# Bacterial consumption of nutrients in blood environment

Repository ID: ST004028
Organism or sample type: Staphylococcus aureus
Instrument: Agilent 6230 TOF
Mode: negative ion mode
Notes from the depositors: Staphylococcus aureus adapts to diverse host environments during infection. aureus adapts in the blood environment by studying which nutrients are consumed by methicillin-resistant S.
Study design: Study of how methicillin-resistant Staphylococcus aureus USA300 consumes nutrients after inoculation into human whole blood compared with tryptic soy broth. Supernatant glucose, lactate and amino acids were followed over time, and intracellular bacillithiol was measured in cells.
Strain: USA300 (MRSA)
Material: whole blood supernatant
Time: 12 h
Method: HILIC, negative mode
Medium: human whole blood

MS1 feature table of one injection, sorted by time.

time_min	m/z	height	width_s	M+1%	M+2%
1.36	116.034	1.4e4	13	-	-
1.36	373.100	1.4e4	4	-	-
1.36	352.092	1.4e4	14	-	-
1.36	253.141	1.4e4	4	-	-
1.36	271.949	9.6e3	5	-	-
1.36	666.378	9.1e3	7	-	-
1.37	112.039	3.3e4	11	-	-
1.37	144.030	3.2e4	12	-	-
1.37	293.173	2.7e4	8	-	-
1.37	327.078	2.2e4	8	-	-
1.37	422.209	2.0e4	4	-	-
1.37	62.987	1.9e4	32	-	-
1.37	229.110	1.8e4	6	-	-
1.37	320.071	1.6e4	5	-	-
1.37	175.838	1.5e4	5	-	-
1.37	340.078	1.3e4	7	-	-
1.37	577.479	1.2e4	6	-	-
1.37	201.966	1.2e4	12	-	-
1.39	163.053	3.2e4	4	-	-
1.39	241.117	2.9e4	4	-	-
1.39	207.810	2.7e4	10	-	-
1.39	293.055	2.6e4	6	-	-
1.39	201.096	2.6e4	9	-	-
1.39	184.020	2.0e4	4	-	-
1.39	463.172	1.8e4	10	-	-
1.39	557.449	1.7e4	8	-	-
1.39	157.861	1.6e4	7	-	-
1.39	282.079	1.4e4	6	-	-
1.39	432.139	1.2e4	6	-	-
1.39	521.195	9.5e3	11	-	-
1.39	96.921	8.7e3	10	-	-
1.41	72.942	3.2e4	8	-	-
1.41	217.026	3.1e4	11	-	-
1.41	211.803	2.0e4	10	-	-
1.41	498.293	2.0e4	17	-	-
1.41	334.108	1.8e4	4	-	-
1.41	447.197	1.7e4	4	-	-
1.41	84.975	1.6e4	31	-	-
1.41	959.980	1.5e4	38	-	-
1.41	196.809	1.4e4	5	-	-
1.41	164.834	1.3e4	9	-	-
1.41	230.013	1.1e4	9	-	-
1.41	171.058	1.0e4	14	-	-
1.41	80.217	8.4e3	9	-	-
1.41	92.007	7.4e3	22	-	-
1.42	226.786	2.4e4	4	-	-
1.42	325.077	1.9e4	8	-	-
1.42	213.006	1.8e4	9	-	-
1.42	240.030	1.4e4	9	-	-
1.42	108.901	1.4e4	11	-	-
1.42	110.898	1.1e4	10	-	-
1.42	985.018	7.3e3	9	-	-
1.44	569.251	1.8e4	8	-	-
1.44	182.996	1.4e4	11	-	-
1.44	138.885	1.2e4	7	-	-
1.44	521.208	1.2e4	9	-	-
1.44	807.013	7.3e3	5	-	-
1.46	212.785	2.3e4	4	-	-
1.46	555.236	1.4e4	8	-	-
1.47	411.094	3.1e4	5	-	-
1.47	583.267	1.2e4	5	-	-
1.47	252.019	1.1e4	6	-	-
1.47	484.101	1.1e4	9	-	-
1.49	138.860	2.2e4	8	-	-
1.49	252.904	2.1e4	9	-	-
1.49	311.000	2.0e4	6	-	-
1.49	439.014	2.0e4	10	-	-
1.49	156.923	1.8e4	8	-	-
1.49	315.114	1.7e4	5	-	-
1.49	216.927	1.5e4	6	-	-
1.49	442.998	9.9e3	5	-	-
1.51	234.988	2.6e4	8	-	-
1.51	286.982	2.4e4	8	-	-
1.51	1053.873	2.3e4	8	-	-
1.51	281.006	2.2e4	6	-	-
1.51	287.048	2.1e4	6	-	-
1.51	229.042	2.1e4	8	-	-
1.51	261.031	1.9e4	6	-	-
1.51	367.096	1.8e4	8	-	-
1.51	241.001	1.4e4	7	-	-
1.51	356.058	1.3e4	7	-	-
1.51	114.933	1.2e4	16	-	-
1.51	602.894	1.2e4	6	-	-
1.51	750.774	1.1e4	5	-	-
1.51	302.944	9.2e3	6	-	-
1.51	504.916	8.9e3	6	-	-
1.51	375.108	6.0e3	4	-	-
1.52	59.014	2.6e4	4	-	-
1.52	498.139	2.5e4	4	-	-
1.52	1175.072	2.5e4	4	-	-
1.52	700.868	2.5e4	6	-	-
1.52	477.214	2.4e4	11	-	-
1.52	216.037	2.2e4	3	-	-
1.52	405.097	2.0e4	7	-	-
1.52	1045.992	1.8e4	4	-	-
1.52	158.950	1.8e4	40	-	-
1.52	369.067	1.7e4	4	-	-
1.52	1057.893	1.7e4	12	-	-
1.52	597.283	1.4e4	8	-	-
1.52	552.988	1.4e4	6	-	-
1.52	79.957	1.2e4	6	-	-
1.52	595.284	1.2e4	5	-	-
1.52	455.008	1.2e4	5	-	-
1.52	349.050	1.1e4	6	-	-
1.52	151.027	9.9e3	5	-	-
1.52	567.235	9.8e3	6	-	-
1.52	169.984	8.0e3	14	-	-
1.52	716.842	7.9e3	4	-	-
1.52	814.822	6.5e3	4	-	-
1.54	650.962	2.8e4	4	-	-
1.54	379.065	2.6e4	4	-	-
1.54	413.095	2.4e4	8	-	-
1.54	465.173	2.3e4	7	-	-
1.54	453.032	2.0e4	10	-	-
1.54	596.884	1.9e4	8	-	-
1.54	619.287	1.9e4	4	37	-
1.54	428.091	1.8e4	6	-	-
1.54	798.845	1.6e4	10	-	-
1.54	480.180	1.5e4	6	-	-
1.54	402.996	1.4e4	5	-	-
1.54	361.972	1.4e4	3	-	-
1.54	599.317	1.4e4	5	-	-
1.54	309.998	1.2e4	5	-	-
1.54	364.122	1.2e4	10	-	-
1.54	1015.986	1.1e4	4	-	-
1.54	787.317	1.0e4	3	-	-
1.54	498.912	9.4e3	5	-	-
1.54	596.268	8.0e3	6	-	-
1.56	245.007	3.2e4	10	-	-
1.56	231.967	2.9e4	13	-	-
1.56	284.985	2.6e4	11	-	-
1.56	601.054	2.5e4	4	-	-
1.56	748.939	1.4e4	5	-	-
1.56	546.281	1.1e4	5	-	-
1.56	494.094	1.0e4	7	-	-
1.56	594.164	8.1e3	4	-	-
1.57	256.918	2.6e4	10	-	-
1.57	694.860	1.7e4	6	-	-
1.57	145.922	1.7e4	11	-	-
1.57	418.039	1.6e4	10	-	-
1.57	531.004	1.5e4	7	-	-
1.57	774.330	1.0e4	10	-	-
1.57	142.928	8.5e3	10	-	-
1.59	872.306	2.5e4	10	45	-
1.59	524.104	2.3e4	8	-	-
1.59	558.931	2.0e4	5	-	-
1.59	479.021	1.6e4	7	-	-
1.59	700.173	1.5e4	10	-	-
1.59	195.948	1.4e4	15	-	-
1.59	680.862	1.2e4	5	-	-
1.59	531.217	1.1e4	10	-	-
1.59	629.190	1.0e4	7	-	-
1.59	545.129	9.3e3	14	-	-
1.61	664.258	2.1e4	8	32	-
1.61	621.227	1.1e4	6	-	-
1.61	576.999	8.3e3	6	-	-
1.61	719.206	7.4e3	7	-	-
1.62	114.990	3.2e4	17	-	-
1.62	1115.948	2.4e4	10	27	-
1.62	234.028	1.8e4	20	-	-
1.62	586.853	1.7e4	10	-	-
1.62	624.806	1.3e4	11	-	-
1.62	249.965	1.1e4	6	-	-
1.62	496.862	8.4e3	9	-	-
1.62	283.034	7.5e3	10	-	-
1.64	233.947	3.0e4	11	-	-
1.64	728.793	2.6e4	31	-	-
1.64	608.835	1.5e4	9	-	-
1.64	456.102	9.7e3	11	-	-
1.66	643.106	1.3e4	10	-	-
1.66	632.786	1.2e4	11	-	-
1.66	62.963	1.1e4	10	-	-
1.66	965.063	9.5e3	6	-	-
1.66	826.770	9.0e3	8	-	-
1.66	883.060	8.2e3	6	-	-
1.66	668.813	6.0e3	5	-	-
1.67	115.919	1.4e4	11	-	-
1.67	671.136	1.4e4	10	-	-
1.67	1085.023	1.1e4	8	-	-
1.67	535.152	8.1e3	5	-	-
1.67	869.067	7.4e3	6	-	-
1.67	210.040	7.1e3	5	-	-
1.67	889.067	6.0e3	6	-	-
1.69	154.966	1.3e4	8	-	-
1.69	987.045	1.2e4	11	-	-
1.69	1065.926	9.6e3	10	-	-
1.71	642.243	2.2e4	8	-	-
1.71	428.857	1.8e4	34	-	-
1.71	133.946	1.1e4	10	-	-
1.71	770.191	9.3e3	6	-	-
1.71	386.976	9.0e3	10	-	-
1.72	147.028	3.2e4	10	-	-
1.72	245.011	2.7e4	9	-	-
1.72	442.086	2.6e4	11	30	-
1.72	507.122	2.3e4	14	-	-
1.72	571.131	2.0e4	12	-	-
1.72	891.386	1.7e4	9	42	-
1.72	620.260	1.6e4	7	-	-
1.72	348.949	1.3e4	14	-	-
1.72	225.081	1.2e4	7	-	-
1.72	324.028	1.0e4	13	-	-
1.72	527.175	9.7e3	8	-	-
1.72	504.195	9.6e3	5	-	-
1.72	622.270	9.5e3	4	-	-
1.72	510.078	8.8e3	7	-	-
1.72	545.265	7.5e3	7	-	-
1.72	524.296	7.2e3	4	-	-
1.74	364.058	3.2e4	9	-	-
1.74	272.015	2.8e4	5	-	-
1.74	129.018	2.6e4	4	-	-
1.74	274.919	2.2e4	10	-	-
1.74	521.135	2.0e4	9	-	-
1.74	550.085	2.0e4	13	-	-
1.74	378.854	1.9e4	9	-	-
1.74	454.197	1.7e4	8	-	-
1.74	308.020	1.6e4	8	-	-
1.74	313.045	1.4e4	10	-	-
1.74	325.010	1.3e4	14	-	-
1.74	378.905	1.3e4	9	-	-
1.74	320.062	1.3e4	9	-	-
1.74	582.185	1.1e4	9	-	-
1.74	286.029	1.0e4	5	-	-
1.74	765.372	9.6e3	8	-	-
1.74	368.087	9.4e3	6	-	-
1.74	508.897	8.9e3	14	-	-
1.74	274.012	8.6e3	8	-	-
1.74	793.408	8.3e3	5	-	-
1.74	411.018	8.2e3	8	-	-
1.74	556.793	8.2e3	11	-	-
1.74	751.356	7.2e3	7	-	-
1.74	290.085	6.6e3	5	-	-
1.76	491.040	3.1e4	9	-	-
1.76	174.946	3.0e4	8	-	-
1.76	354.886	2.8e4	9	-	-
1.76	414.854	2.8e4	14	-	-
1.76	296.988	2.7e4	11	-	-
1.76	316.076	2.5e4	7	-	-
1.76	103.002	2.3e4	11	-	-
1.76	364.948	2.0e4	17	-	-
1.76	515.209	1.8e4	6	-	-
1.76	80.916	1.7e4	11	-	-
1.76	266.975	1.7e4	5	-	-
1.76	168.015	1.7e4	10	-	-
1.76	379.070	1.7e4	15	-	-
1.76	88.987	1.6e4	10	-	-
1.76	330.953	1.6e4	9	-	-
1.76	396.853	1.6e4	8	-	-
1.76	359.039	1.5e4	11	-	-
1.76	494.180	1.4e4	5	-	-
1.76	298.885	1.4e4	8	-	-
1.76	708.977	1.3e4	10	-	-
1.76	589.019	1.2e4	8	-	-
1.76	353.207	1.2e4	14	-	-
1.76	611.884	1.1e4	4	-	-
1.76	394.853	1.1e4	5	-	-
1.76	438.036	1.0e4	7	-	-
1.76	410.920	9.9e3	5	-	-
1.76	130.997	9.8e3	7	-	-
1.76	218.100	8.5e3	4	-	-
1.76	625.890	8.0e3	6	-	-
1.76	380.855	7.8e3	5	-	-
1.76	518.208	7.6e3	5	-	-
1.77	182.032	3.2e4	8	-	-
1.77	735.335	2.8e4	15	46	-
1.77	321.035	2.6e4	6	-	-
1.77	363.120	2.5e4	19	-	-
1.77	181.047	2.3e4	8	-	-
1.77	354.125	2.2e4	6	-	-
1.77	610.996	2.1e4	9	-	-
1.77	316.893	2.0e4	10	-	-
1.77	140.992	2.0e4	8	-	-
1.77	424.066	1.8e4	8	-	-
1.77	291.026	1.6e4	7	-	-
1.77	522.215	1.5e4	19	-	-
1.77	498.287	1.5e4	7	-	-
1.77	371.985	1.5e4	8	-	-
1.77	130.048	1.5e4	6	-	-
1.77	483.149	1.5e4	9	-	-
1.77	85.028	1.4e4	13	-	-
1.77	334.068	1.4e4	15	-	-
1.77	502.209	1.4e4	6	-	-
1.77	194.031	1.2e4	6	-	-
1.77	451.949	1.2e4	4	-	-
1.77	624.201	1.2e4	8	-	-
1.77	243.053	1.1e4	6	-	-
1.77	707.308	1.1e4	16	-	-
1.77	300.040	1.1e4	9	-	-
1.77	566.213	1.1e4	8	-	-
1.77	362.066	1.1e4	5	-	-
1.77	372.071	1.1e4	6	-	-
1.77	350.968	9.7e3	14	-	-
1.77	415.060	9.3e3	9	-	-
1.77	373.981	9.1e3	4	-	-
1.77	323.160	8.8e3	10	-	-
1.77	500.224	8.7e3	7	-	-
1.77	345.025	8.6e3	12	-	-
1.77	327.038	8.5e3	7	-	-
1.77	255.986	8.4e3	12	-	-
1.77	499.175	8.3e3	7	-	-
1.77	513.937	8.0e3	9	-	-
1.77	656.276	7.4e3	7	-	-
1.77	596.260	7.3e3	15	-	-
1.79	413.964	3.2e4	16	-	-
1.79	503.205	3.2e4	16	-	-
1.79	199.969	2.9e4	12	-	-
1.79	223.040	2.4e4	11	-	-
1.79	451.185	2.4e4	15	-	-
1.79	412.141	2.3e4	11	-	-
1.79	467.157	2.3e4	14	-	-
1.79	171.009	2.2e4	6	-	-
1.79	265.145	2.0e4	16	-	-
1.79	734.216	1.8e4	11	-	-
1.79	421.142	1.7e4	16	-	-
1.79	508.201	1.6e4	9	-	-
1.79	302.017	1.6e4	10	-	-
1.79	391.149	1.4e4	9	-	-
1.79	476.211	1.3e4	12	-	-
1.79	490.206	1.1e4	8	-	-
1.79	309.161	1.1e4	7	-	-
1.79	231.013	1.0e4	5	-	-
1.79	202.089	9.9e3	8	-	-
1.79	337.054	9.6e3	15	-	-
1.79	763.366	9.2e3	15	-	-
1.79	267.058	9.2e3	15	-	-
1.79	509.192	8.9e3	11	-	-
1.79	482.061	8.2e3	10	-	-
1.79	499.181	8.2e3	12	-	-
1.79	497.167	8.1e3	6	-	-
1.81	165.021	2.9e4	6	-	-
1.81	487.127	2.9e4	12	-	-
1.81	721.321	2.2e4	16	50	-
1.81	178.840	2.2e4	14	-	-
1.81	407.135	2.1e4	16	-	-
1.81	479.170	2.0e4	7	-	-
1.81	749.350	2.0e4	17	47	-
1.81	597.184	1.9e4	15	-	-
1.81	655.258	1.6e4	14	-	-
1.81	381.109	1.6e4	17	-	-
1.81	78.918	1.5e4	10	-	-
1.81	182.997	1.4e4	15	-	-
1.81	537.212	1.4e4	14	-	-
1.81	398.109	1.4e4	9	-	-
1.81	373.068	1.3e4	8	-	-
1.81	513.160	1.3e4	14	-	-
1.81	527.914	1.3e4	13	-	-
1.81	504.181	1.3e4	6	-	-
1.81	531.232	1.1e4	11	-	-
1.81	146.959	1.0e4	14	-	-
1.81	178.886	1.0e4	17	-	-
1.81	236.092	1.0e4	16	-	-
1.81	326.071	9.9e3	6	-	-
1.81	241.013	9.4e3	7	-	-
1.81	72.993	9.0e3	7	-	-
1.81	828.930	8.6e3	8	-	-
1.81	239.058	8.6e3	16	-	-
1.81	342.052	8.5e3	10	-	-
1.81	132.028	7.5e3	6	-	-
1.82	94.980	2.9e4	15	-	-
1.82	517.216	2.7e4	14	34	-
1.82	468.142	2.4e4	14	-	-
1.82	433.187	2.1e4	13	-	-
1.82	631.898	2.1e4	14	-	-
1.82	322.006	1.8e4	12	-	-
1.82	176.840	1.7e4	15	-	-
1.82	471.126	1.7e4	9	-	-
1.82	462.212	1.5e4	5	-	-
1.82	827.851	1.5e4	17	-	-
1.82	384.082	1.5e4	15	-	-
1.82	146.041	1.4e4	15	-	-
1.82	475.108	1.2e4	14	-	-
1.82	583.214	1.1e4	8	-	-
1.82	180.838	1.0e4	14	-	-
1.82	481.172	1.0e4	18	-	-
1.82	252.914	1.0e4	4	-	-
1.82	435.162	9.9e3	9	-	-
1.82	472.232	9.8e3	10	-	-
1.82	303.023	8.8e3	12	-	-
1.82	568.243	8.7e3	7	-	-
1.82	472.134	8.6e3	7	-	-
1.82	873.192	8.0e3	7	-	-
1.82	303.997	7.9e3	8	-	-
1.82	533.921	7.3e3	9	-	-
1.84	354.060	2.6e4	8	-	-
1.84	234.025	2.5e4	12	-	-
1.84	729.874	2.3e4	17	-	-
1.84	180.033	2.3e4	16	-	-
1.84	268.993	1.6e4	15	-	-
1.84	573.182	1.4e4	9	-	-
1.84	160.968	1.0e4	6	-	-
1.84	122.975	9.4e3	19	-	-
1.84	458.216	8.8e3	11	-	-
1.84	161.004	7.0e3	6	-	-
1.86	224.024	2.4e4	13	-	-
1.86	440.203	1.8e4	8	-	-
1.86	244.021	1.3e4	10	-	-
1.86	485.147	1.2e4	10	-	-
1.86	114.933	7.7e3	10	-	-
1.87	519.203	2.7e4	8	35	-
1.87	278.015	2.6e4	7	-	-
1.87	505.226	2.5e4	4	-	-
